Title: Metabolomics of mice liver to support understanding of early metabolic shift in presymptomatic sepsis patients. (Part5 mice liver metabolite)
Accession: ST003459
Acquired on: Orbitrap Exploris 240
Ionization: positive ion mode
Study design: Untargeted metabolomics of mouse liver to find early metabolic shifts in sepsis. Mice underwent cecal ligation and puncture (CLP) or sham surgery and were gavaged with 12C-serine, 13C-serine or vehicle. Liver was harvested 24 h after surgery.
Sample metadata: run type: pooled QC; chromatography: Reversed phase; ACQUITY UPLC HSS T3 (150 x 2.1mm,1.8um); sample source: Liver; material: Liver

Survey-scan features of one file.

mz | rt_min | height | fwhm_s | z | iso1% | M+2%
150.969 | 0.14 | 7.1e5 | 7 | - | - | -
150.969 | 0.19 | 9.9e5 | 13 | - | - | -
104.963 | 0.19 | 3.2e5 | 20 | - | - | -
173.029 | 0.19 | 2.1e5 | 26 | - | - | -
417.840 | 0.20 | 1.5e5 | 26 | 1 | 18 | -
79.956 | 0.21 | 4.4e5 | 26 | - | - | -
191.972 | 0.21 | 3.7e5 | 51 | - | - | -
264.873 | 0.21 | 2.8e5 | 51 | 1 | 8 | 10
263.889 | 0.21 | 2.4e5 | 51 | - | - | -
88.968 | 0.21 | 1.6e5 | 13 | - | - | -
484.828 | 0.21 | 1.2e5 | 48 | 1 | 21 | -
282.883 | 0.21 | 1.2e5 | 51 | - | - | -
96.982 | 0.23 | 2.0e5 | 29 | - | - | -
81.954 | 0.23 | 2.0e5 | 21 | - | - | -
159.013 | 0.28 | 7.0e5 | 33 | - | - | -
431.819 | 0.28 | 4.4e5 | 36 | - | - | -
118.086 | 0.34 | 8.1e5 | 9 | - | - | -
400.800 | 0.34 | 1.9e5 | 45 | 1 | 16 | -
132.958 | 0.45 | 6.1e5 | 23 | - | - | -
118.086 | 0.47 | 7.9e5 | 4 | - | - | -
462.825 | 0.52 | 2.9e5 | 44 | - | - | -
118.086 | 0.59 | 8.4e5 | 8 | - | - | -
118.086 | 0.69 | 7.9e5 | 13 | - | - | -
135.969 | 0.70 | 4.1e5 | 55 | 1 | 3 | -
89.964 | 0.86 | 7.3e5 | 45 | 1 | 2 | -
176.972 | 0.86 | 2.0e5 | 49 | - | - | -
73.969 | 0.90 | 3.3e5 | 45 | - | - | -
305.148 | 0.91 | 1.3e6 | 3 | 1 | 10 | 38
303.148 | 0.91 | 9.6e5 | 3 | 1 | 13 | -
265.145 | 0.91 | 9.4e5 | 3 | 1 | 9 | 42
293.119 | 0.91 | 8.4e5 | 3 | 1 | 11 | 45
204.220 | 0.91 | 5.6e5 | 3 | 1 | 13 | -
112.112 | 0.91 | 4.7e5 | 5 | 1 | 8 | -
449.078 | 0.91 | 3.2e5 | 3 | 1 | 22 | 44
118.966 | 0.91 | 1.8e5 | 51 | - | - | -
297.116 | 0.91 | 1.6e5 | 3 | - | - | -
256.134 | 0.91 | 1.6e5 | 3 | - | - | -
302.140 | 0.91 | 1.5e5 | 3 | - | - | -
329.096 | 0.91 | 1.3e5 | 3 | - | - | -
259.143 | 0.92 | 1.9e5 | 3 | - | - | -
172.992 | 0.92 | 1.8e5 | 49 | - | - | -
85.089 | 0.92 | 1.7e5 | 3 | - | - | -
73.969 | 0.93 | 3.2e5 | 5 | - | - | -
119.959 | 0.94 | 1.4e5 | 10 | - | - | -
118.086 | 0.95 | 7.9e5 | 16 | - | - | -
208.087 | 0.95 | 4.7e5 | 3 | 1 | 7 | 46
75.092 | 0.95 | 3.8e5 | 3 | - | - | -
147.163 | 0.95 | 2.2e5 | 3 | - | - | -
246.090 | 0.95 | 1.5e5 | 3 | - | - | -
248.090 | 0.96 | 2.6e5 | 5 | 1 | 9 | 41
162.956 | 0.96 | 1.2e5 | 23 | - | - | -
86.993 | 1.01 | 9.3e5 | 4 | 1 | 13 | 15
101.008 | 1.01 | 7.8e5 | 3 | 1 | 13 | 14
105.003 | 1.01 | 7.3e5 | 4 | 1 | 12 | 16
132.998 | 1.01 | 5.8e5 | 4 | 1 | 11 | 20
216.951 | 1.01 | 4.8e5 | 2 | - | - | -
218.984 | 1.01 | 4.6e5 | 2 | 1 | 24 | 28
130.965 | 1.01 | 4.3e5 | 3 | - | - | -
102.970 | 1.01 | 3.1e5 | 4 | - | - | -
148.977 | 1.01 | 3.1e5 | 53 | - | - | -
234.961 | 1.01 | 2.7e5 | 2 | - | - | -
248.900 | 1.01 | 2.4e5 | 4 | - | - | -
114.988 | 1.01 | 2.3e5 | 3 | - | - | -
68.982 | 1.01 | 2.1e5 | 3 | - | - | -
232.999 | 1.01 | 1.9e5 | 2 | - | - | -
116.986 | 1.01 | 1.9e5 | 3 | - | - | -
151.009 | 1.01 | 1.8e5 | 4 | - | - | -
249.949 | 1.01 | 1.6e5 | 4 | - | - | -
147.014 | 1.01 | 1.5e5 | 3 | - | - | -
218.186 | 1.01 | 1.4e5 | 3 | - | - | -
137.029 | 1.01 | 1.3e5 | 4 | - | - | -
86.009 | 1.01 | 1.3e5 | 3 | - | - | -
89.107 | 1.02 | 4.9e5 | 3 | - | - | -
232.923 | 1.02 | 2.6e5 | 4 | 1 | 14 | 18
125.953 | 1.02 | 1.5e5 | 3 | - | - | -
257.944 | 1.02 | 1.4e5 | 3 | - | - | -
89.964 | 1.03 | 6.2e5 | 9 | 1 | 3 | -
115.087 | 1.06 | 1.3e6 | 3 | 1 | 5 | -
70.065 | 1.06 | 6.5e5 | 3 | - | - | -
191.077 | 1.07 | 1.2e6 | 2 | - | - | -
193.035 | 1.07 | 9.5e5 | 2 | - | - | -
84.081 | 1.07 | 3.6e5 | 5 | - | - | -
129.102 | 1.07 | 1.5e5 | 6 | - | - | -
171.053 | 1.08 | 9.4e5 | 3 | - | - | -
174.896 | 1.08 | 8.8e5 | 2 | - | - | -
209.009 | 1.08 | 7.9e5 | 3 | - | - | -
90.977 | 1.08 | 7.7e5 | 3 | - | - | -
185.069 | 1.08 | 7.0e5 | 3 | - | - | -
158.922 | 1.08 | 5.8e5 | 2 | - | - | -
142.948 | 1.08 | 4.1e5 | 2 | - | - | -
120.966 | 1.08 | 3.4e5 | 3 | - | - | -
158.964 | 1.08 | 2.8e5 | 3 | - | - | -
156.042 | 1.08 | 2.7e5 | 3 | - | - | -
320.868 | 1.08 | 2.1e5 | 3 | - | - | -
283.019 | 1.08 | 2.0e5 | 3 | - | - | -
320.975 | 1.08 | 1.4e5 | 3 | - | - | -
316.879 | 1.08 | 1.3e5 | 4 | - | - | -
176.894 | 1.08 | 1.2e5 | 3 | - | - | -
84.911 | 1.09 | 3.3e5 | 3 | - | - | -
298.993 | 1.09 | 2.5e5 | 3 | - | - | -
